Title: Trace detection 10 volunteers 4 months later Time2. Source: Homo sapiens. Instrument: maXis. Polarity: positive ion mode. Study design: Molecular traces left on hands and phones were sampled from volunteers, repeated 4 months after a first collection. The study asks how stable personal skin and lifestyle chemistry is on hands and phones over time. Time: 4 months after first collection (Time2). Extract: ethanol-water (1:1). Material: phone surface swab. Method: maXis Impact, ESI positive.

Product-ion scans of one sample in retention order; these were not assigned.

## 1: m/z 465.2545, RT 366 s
**S, above 50% of base peak** 385.295
**M, 15-50%** 81.068 123.081 178.171 179.897 235.088 237.109 265.026 265.184 283.185 284.174 327.178 345.695 355.124 386.299 387.350 401.175 419.188 426.690 447.312 463.334 465.252

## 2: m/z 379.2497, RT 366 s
**S, above 50% of base peak** 339.158 377.230 379.245
**M, 15-50%** 85.064 185.129 207.148 223.088 224.121 225.099 234.125 257.064 264.122 277.165 301.096 313.172 340.141 349.171 350.172 353.176 358.165 363.256 377.708

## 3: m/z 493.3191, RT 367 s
**S, above 50% of base peak** 493.315
**W, below 15%** 127.038 133.091 161.102 167.068 167.115 174.088 199.154 277.148 316.263 319.147 337.277 377.198 393.374 394.183 424.027 432.275 455.298 460.204 475.261 475.293 491.293

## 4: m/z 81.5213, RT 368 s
**S, above 50% of base peak** 79.016

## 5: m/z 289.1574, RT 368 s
**S, above 50% of base peak** 289.154
**M, 15-50%** 90.977 113.138 176.081 177.031 179.041 197.193 200.155 207.142 209.042 233.094 233.732 238.881 249.158 253.199 277.152 278.160 279.077 286.224
**W, below 15%** 156.906 189.051

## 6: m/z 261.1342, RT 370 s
**S, above 50% of base peak** 261.131
**W, below 15%** 164.168 201.167 214.088 216.971 218.055 222.135 231.126 240.202 243.234 248.126 253.167

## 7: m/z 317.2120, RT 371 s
**S, above 50% of base peak** 99.082 107.079 137.098 149.059 151.118 161.102 227.065 235.171 242.921 255.217 262.150 267.157 273.125 283.158 299.165 301.230 315.251
**M, 15-50%** 246.071 276.910

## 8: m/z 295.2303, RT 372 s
**S, above 50% of base peak** 277.213
**M, 15-50%** 85.068 90.980 99.082 107.087 118.070 147.077 163.114 175.008 179.144 199.079 203.123 211.059 221.160 226.951 231.102 241.209 259.219 263.111 277.155 278.180 283.128

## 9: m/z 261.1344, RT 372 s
**S, above 50% of base peak** 261.132
**M, 15-50%** 246.114
**W, below 15%** 151.115 160.084 161.100 170.086 181.100 184.109 198.958 203.106 203.157 204.117 247.117 249.947 255.211

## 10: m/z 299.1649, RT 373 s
**S, above 50% of base peak** 257.243 299.160
**M, 15-50%** 84.089 138.137 146.992 157.124 187.086 209.207 211.108 216.122 239.247 245.228 258.246 261.052 275.250 286.120 287.151 291.174 297.244
**W, below 15%** 263.279 296.757

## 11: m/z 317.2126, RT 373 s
**S, above 50% of base peak** 317.211
**M, 15-50%** 90.979 109.106 143.080 149.057 171.107 207.128 213.160 231.105 255.061 257.122 259.040 270.248 271.234 273.076 275.178 280.149 295.151 298.137 299.167 309.101 315.135

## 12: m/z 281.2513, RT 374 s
**S, above 50% of base peak** 81.070 97.103 135.117 169.160 179.181 181.124 183.174 204.089 237.220 245.229 263.242
**M, 15-50%** 95.086 99.090 109.103 112.118 113.058 133.103 147.115 165.165 166.164 203.103 265.249

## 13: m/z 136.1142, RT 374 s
**S, above 50% of base peak** 136.113
**W, below 15%** 93.069 96.024 98.987 106.068 118.066

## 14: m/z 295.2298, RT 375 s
**S, above 50% of base peak** 207.133 226.128 277.216 278.231
**M, 15-50%** 95.088 109.102 148.123 151.112 154.097 165.126 175.111 177.134 184.104 234.198 237.109 242.199 259.223 260.204 264.155 276.143 285.127 295.228

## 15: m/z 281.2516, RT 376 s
**S, above 50% of base peak** 95.086 111.117 165.129 194.070 263.238
**M, 15-50%** 83.084 105.068 109.102 133.110 153.160 155.109 166.127 189.155 192.181 193.095 203.140 219.212 221.220 237.244 245.228 259.134 265.208

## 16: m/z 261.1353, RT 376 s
**S, above 50% of base peak** 83.088 90.975 123.117 177.105 192.076 223.067 245.076
**M, 15-50%** 77.968 169.163 258.749 259.191

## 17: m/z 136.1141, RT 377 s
**S, above 50% of base peak** 136.113
**W, below 15%** 89.043 109.133

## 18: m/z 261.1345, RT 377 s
**S, above 50% of base peak** 261.131
**M, 15-50%** 95.084 167.078
**W, below 15%** 89.045 97.103 133.146 175.066 202.811 203.941 204.894 215.272 222.186 228.131 240.135

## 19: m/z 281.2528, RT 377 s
**S, above 50% of base peak** 93.069 97.062 167.037 193.159 245.228 259.114
**M, 15-50%** 83.082 95.088 97.096 119.080 123.114 125.131 137.133 162.132 179.179 181.012 181.156 183.139 187.144 221.228 246.223 263.247

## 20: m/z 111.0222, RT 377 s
**S, above 50% of base peak** 79.015 88.009 88.024 91.035 100.034 102.008
**M, 15-50%** 79.995 97.025 100.015
**W, below 15%** 95.061

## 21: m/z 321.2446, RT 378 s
**S, above 50% of base peak** 125.099 127.112 133.088 139.114 151.044 179.185 181.089 181.154 183.149 189.011 197.079 235.094 240.166 251.211 253.069 265.269 277.176 278.217 297.186 303.196 318.205 319.193

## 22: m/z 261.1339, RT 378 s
**S, above 50% of base peak** 261.133
**M, 15-50%** 217.141
**W, below 15%** 125.094 135.121 185.010 203.149 219.757 227.086 227.122 238.165 245.238 250.152

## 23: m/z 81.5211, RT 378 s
**S, above 50% of base peak** 79.018 79.517 80.016

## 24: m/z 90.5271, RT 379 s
**S, above 50% of base peak** 79.019 88.024
**M, 15-50%** 82.027 88.004 89.006 89.021
**W, below 15%** 79.933

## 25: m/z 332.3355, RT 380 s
**S, above 50% of base peak** 332.332
**M, 15-50%** 240.272
**W, below 15%** 91.054 144.039 147.113 201.159 213.131 233.088 234.091 241.276 249.155 251.148 267.054 289.150 293.209 298.154 307.159 309.168 311.187 323.220 329.938 330.195

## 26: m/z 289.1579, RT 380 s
**S, above 50% of base peak** 121.109 174.961 180.945 222.079 289.155
**M, 15-50%** 115.967 154.006 161.968 194.114 203.185 220.108 220.927 231.099 234.055 247.174
**W, below 15%** 177.155

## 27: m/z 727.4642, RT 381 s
**S, above 50% of base peak** 727.457
**W, below 15%** 95.049 188.103 232.123 243.125 249.209 279.234 287.143 293.175 303.151 346.206 352.250 378.855 507.280 607.292 641.342 642.364 664.572 724.440 724.504 725.404 725.536

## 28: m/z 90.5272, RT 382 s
**S, above 50% of base peak** 76.261 79.017 88.025
**M, 15-50%** 81.522 90.525
**W, below 15%** 88.219

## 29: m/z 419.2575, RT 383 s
**S, above 50% of base peak** 139.118 168.941 173.107 216.922 230.153 239.090 241.098 255.227 256.009 260.140 283.212 307.187 313.212 331.266 353.229 357.171 375.203 384.172 387.754 416.272 416.739 417.292

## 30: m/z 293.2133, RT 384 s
**S, above 50% of base peak** 90.973 93.073 109.104 140.148 145.099 147.115 149.096 187.119 237.116 251.116 257.074 274.159 277.179 287.090 289.066
**M, 15-50%** 241.190 289.875 291.171

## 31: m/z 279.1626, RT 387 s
**S, above 50% of base peak** 149.025
**M, 15-50%** 121.043 125.094 150.022 153.101 161.128 167.047 205.085 205.122 208.146 219.168 220.146 222.180 259.123
**W, below 15%** 107.136 189.054 206.086 208.111 209.169 220.927 277.162 277.222

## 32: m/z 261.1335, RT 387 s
**S, above 50% of base peak** 261.132
**M, 15-50%** 166.084
**W, below 15%** 125.056 178.068 179.137 199.121 202.024 203.103 203.146 203.154 217.148 226.160 229.227 245.129 245.234 246.127

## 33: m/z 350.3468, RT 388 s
**S, above 50% of base peak** 350.343
**W, below 15%** 122.951 123.123 140.146 142.127 142.161 147.132 159.118 167.132 179.142 182.186 205.022 215.062 218.125 219.158 221.160 252.250 263.085 287.154 291.184 305.212 321.323

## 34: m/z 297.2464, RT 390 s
**S, above 50% of base peak** 81.076 109.104 135.117 153.128 158.965 169.126 183.140 184.137 209.158 221.226 251.238 279.230 286.174
**M, 15-50%** 97.102 123.114 139.112 149.135 170.130 214.181 223.174 233.237 279.191

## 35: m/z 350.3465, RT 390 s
**S, above 50% of base peak** 350.342
**W, below 15%** 95.084 110.104 111.118 119.087 123.117 128.063 165.101 166.064 174.070 191.010 212.200 235.098 250.212 261.059 293.148 305.176 313.241 322.318 322.659 327.179 348.287

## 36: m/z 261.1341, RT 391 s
**S, above 50% of base peak** 261.131
**W, below 15%** 203.137 203.160 226.277 239.167 250.014 251.183 256.054

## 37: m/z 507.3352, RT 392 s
**S, above 50% of base peak** 507.328
**M, 15-50%** 505.315
**W, below 15%** 98.108 145.094 161.095 171.061 227.182 249.105 276.146 285.178 289.168 333.200 349.183 381.178 387.264 415.319 420.249 426.218 435.247 453.737 471.354 504.253

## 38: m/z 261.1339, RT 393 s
**S, above 50% of base peak** 261.131
**M, 15-50%** 133.034 172.940 173.128 189.000 217.145 222.180
**W, below 15%** 82.021 125.005 161.204 176.949 243.117

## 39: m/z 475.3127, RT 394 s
**S, above 50% of base peak** 473.344 475.307
**W, below 15%** 126.100 133.087 151.066 183.214 205.136 211.097 243.127 257.183 287.205 302.109 400.273 409.267 411.330 434.090 438.717 441.276 451.295 464.248 466.231 473.517

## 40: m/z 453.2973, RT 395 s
**S, above 50% of base peak** 453.293
**W, below 15%** 89.057 93.065 95.049 121.032 133.083 139.111 177.115 217.150 221.139 234.137 253.180 267.045 321.198 382.695 383.190 384.193 420.252 428.217 442.225 445.117 451.345

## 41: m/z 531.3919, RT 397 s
**S, above 50% of base peak** 531.386
**M, 15-50%** 529.351
**W, below 15%** 125.101 139.158 173.131 194.936 197.042 201.179 225.069 247.170 259.117 264.132 309.707 313.180 375.202 387.208 414.264 440.256 470.278 484.102 528.387 529.305

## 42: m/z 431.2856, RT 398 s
**S, above 50% of base peak** 431.282
**M, 15-50%** 311.297
**W, below 15%** 103.959 109.029 113.098 177.118 177.137 177.158 218.105 221.134 226.953 229.076 249.158 283.125 312.297 316.086 323.077 329.205 415.217 417.719 429.276 429.323

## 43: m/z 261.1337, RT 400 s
**S, above 50% of base peak** 261.131
**W, below 15%** 151.152 185.226 194.128 203.147 214.216 222.192 237.137 237.260 253.148 259.168

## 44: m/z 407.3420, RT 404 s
**S, above 50% of base peak** 133.086 325.271 326.279 405.266 407.340
**M, 15-50%** 89.062 123.114 133.107 147.110 167.142 177.112 199.118 233.060 239.149 240.143 240.187 259.120 305.185 318.085 327.287 360.324 367.181

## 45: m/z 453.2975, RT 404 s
**S, above 50% of base peak** 80.948 89.062 117.056 151.110 155.109 177.105 177.142 208.134 217.189 301.279 318.088 352.190 385.164 397.327 405.161 413.204 420.196 433.302 450.285 450.783 451.263 451.292

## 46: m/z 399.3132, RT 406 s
**S, above 50% of base peak** 399.310
**W, below 15%** 86.097 109.102 121.100 133.086 194.204 227.072 261.066 265.120 266.165 283.266 298.161 318.188 344.668 349.194 359.191 359.684 365.239 378.158 379.312 397.268 397.310

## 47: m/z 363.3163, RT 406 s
**S, above 50% of base peak** 113.136 195.123 319.197
**M, 15-50%** 89.006 89.062 90.979 158.965 163.054 201.789 227.060 227.144 247.093 263.082 265.889 288.160 297.234 310.892 322.205 323.256 345.167 358.350 361.162

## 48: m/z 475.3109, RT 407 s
**S, above 50% of base peak** 475.306
**W, below 15%** 149.133 155.102 184.069 193.154 215.112 221.140 243.151 251.044 253.183 255.084 276.835 277.186 331.165 373.209 375.215 384.235 391.120 404.172 454.013 473.285 473.348

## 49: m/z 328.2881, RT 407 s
**S, above 50% of base peak** 282.279
**M, 15-50%** 97.106 109.098 111.080 111.118 121.104 123.121 124.119 125.108 126.100 136.125 149.138 163.149 167.150 219.212 237.242 247.240 255.230 266.259 282.339 283.283 299.238

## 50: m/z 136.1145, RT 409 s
**S, above 50% of base peak** 136.113
**W, below 15%** 121.096

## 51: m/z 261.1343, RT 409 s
**S, above 50% of base peak** 261.132
**W, below 15%** 177.002 203.140 222.183 238.168

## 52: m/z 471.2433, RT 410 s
**S, above 50% of base peak** 143.102 194.109 194.961 195.053 282.128 285.242 294.936 303.192 321.216 339.313 391.269 392.272 423.388 453.322 463.771 469.291
**M, 15-50%** 97.068 244.220 251.132 256.232 343.228 354.225

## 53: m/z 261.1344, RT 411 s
**S, above 50% of base peak** 261.131
**M, 15-50%** 90.977 201.120 247.146
**W, below 15%** 84.958 145.097 151.071 194.944 221.128 222.180 238.137 240.135 242.131

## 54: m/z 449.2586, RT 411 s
**S, above 50% of base peak** 369.301
**M, 15-50%** 370.297
**W, below 15%** 107.048 110.033 113.066 155.106 175.061 179.105 199.824 271.155 349.216 351.201 371.285 387.189 413.277 414.265 422.757 438.250 446.803 446.883 447.276 447.325

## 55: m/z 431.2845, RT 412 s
**S, above 50% of base peak** 431.278
**M, 15-50%** 226.949
**W, below 15%** 133.087 158.978 164.133 169.096 220.942 255.179 257.145 259.207 273.227 287.161 296.127 349.183 365.243 384.906 396.190 409.777 411.358 428.767 429.190 429.252

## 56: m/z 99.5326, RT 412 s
**S, above 50% of base peak** 88.022 89.517 90.526
**M, 15-50%** 90.677 92.670

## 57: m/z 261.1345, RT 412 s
**S, above 50% of base peak** 261.133
**W, below 15%** 82.023 84.961 113.096 125.119 194.118 203.143 205.199 218.976 225.147 228.941 236.173 244.139 245.223

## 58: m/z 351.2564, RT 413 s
**S, above 50% of base peak** 100.077 237.110 304.254 349.185 349.277
**M, 15-50%** 114.089 133.096 135.120 137.133 138.095 175.114 177.161 214.913 223.044 245.117 260.930 291.239 319.663 321.302 330.213 331.310 349.309

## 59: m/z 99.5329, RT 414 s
**S, above 50% of base peak** 82.016 88.006 88.021 90.000

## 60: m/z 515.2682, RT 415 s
**S, above 50% of base peak** 515.264
**M, 15-50%** 239.150 435.368 513.361
**W, below 15%** 85.033 97.104 98.089 111.042 133.084 186.081 210.117 225.124 231.220 251.953 285.277 289.188 340.164 395.301 482.313 482.782 513.326 513.580

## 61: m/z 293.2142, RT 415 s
**S, above 50% of base peak** 158.960 293.213
**M, 15-50%** 103.036 122.110 139.112 157.094 165.132 223.132 226.954 236.167 237.095 245.129 253.234 275.201
**W, below 15%** 226.778

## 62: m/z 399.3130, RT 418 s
**S, above 50% of base peak** 399.308
**M, 15-50%** 397.201
**W, below 15%** 107.083 111.111 150.102 221.167 245.151 261.136 262.925 265.097 289.154 299.248 311.311 315.164 317.205 319.268 343.221 352.327 356.435 373.236 380.313 397.280

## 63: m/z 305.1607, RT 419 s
**S, above 50% of base peak** 134.018 220.088 230.120 238.903 240.869 289.157 293.144 294.185
**M, 15-50%** 149.099 167.104 167.127
